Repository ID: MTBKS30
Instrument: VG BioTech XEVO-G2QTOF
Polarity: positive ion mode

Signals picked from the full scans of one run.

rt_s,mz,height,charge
192,186.954,2.2e2,-
192,706.168,2.1e2,-
192,112.018,1.8e2,-
192,693.209,1.7e2,-
192,664.218,1.4e2,-
192,102.011,1.4e2,-
192,237.147,1.3e2,-
192,607.161,1.2e2,-
192,641.174,3.6e2,-
192,89.507,2.1e2,-
192,130.008,1.8e2,-
192,323.125,1.7e2,-
192,167.108,1.4e2,-
193,474.178,4.5e2,-
193,495.222,1.8e2,-
193,666.218,1.6e2,-
193,440.152,4.7e2,-
193,709.197,3.3e2,-
193,534.274,1.7e2,-
193,757.220,1.4e2,-
193,685.244,3.8e2,-
193,612.225,2.7e2,-
193,127.075,2.6e2,-
193,209.157,1.6e2,-
193,721.155,1.3e2,-
195,171.148,3.7e2,-
195,113.966,1.4e2,-
196,387.203,2.5e2,-
196,426.167,2.0e2,-
196,182.988,1.9e2,-
196,229.146,1.6e2,-
196,269.180,1.5e2,-
196,652.246,3.1e2,-
196,456.078,2.7e2,-
196,757.201,2.3e2,-
197,154.990,1.9e2,-
197,515.113,1.6e2,-
198,182.984,2.8e2,-
198,380.227,2.1e2,-
198,97.028,1.6e2,-
198,653.230,1.3e2,-
198,199.987,1.2e2,-
198,375.143,1.6e2,-
198,405.167,1.6e2,-
199,155.068,4.4e2,-
199,165.053,3.6e2,-
199,147.046,3.5e2,-
199,169.978,2.7e2,-
199,357.143,1.8e2,-
199,169.123,1.5e2,-
199,294.125,1.4e2,-
199,155.072,2.7e2,-
199,404.186,1.5e2,-
199,625.173,1.3e2,-
200,130.049,3.3e2,-
200,167.105,3.0e2,-
200,625.156,2.6e2,-
200,171.992,2.4e2,-
200,427.135,1.3e2,-
200,481.181,2.5e2,1
200,191.106,2.3e2,-
200,425.081,1.9e2,-
200,643.160,1.7e2,-
200,191.138,1.4e2,-
201,415.135,3.1e2,-
201,141.956,2.6e2,-
201,395.075,2.4e2,-
201,130.008,2.0e2,-
201,633.227,1.4e2,-
202,158.003,4.9e2,-
202,422.236,4.9e2,-
202,130.964,4.2e2,-
202,261.085,4.0e2,-
202,137.058,3.7e2,-
202,175.148,3.6e2,-
202,178.053,3.5e2,-
202,178.083,2.3e2,-
204,175.058,4.4e2,-
204,708.176,2.5e2,-
204,171.099,2.4e2,-
204,369.081,1.5e2,-
204,139.039,4.5e2,-
204,145.028,4.4e2,-
204,707.182,3.4e2,-
204,705.162,3.0e2,-
204,111.043,2.5e2,-
204,661.180,2.0e2,-
204,500.241,1.5e2,-
205,468.214,3.6e2,-
205,191.145,2.5e2,-
205,707.158,1.5e2,-
206,603.220,5.0e2,1
206,370.124,4.0e2,-
206,147.076,3.5e2,-
206,652.234,2.3e2,-
206,113.964,2.1e2,-
206,195.061,2.0e2,-
206,469.212,1.5e2,-
206,500.235,1.3e2,-
207,210.156,1.5e2,-
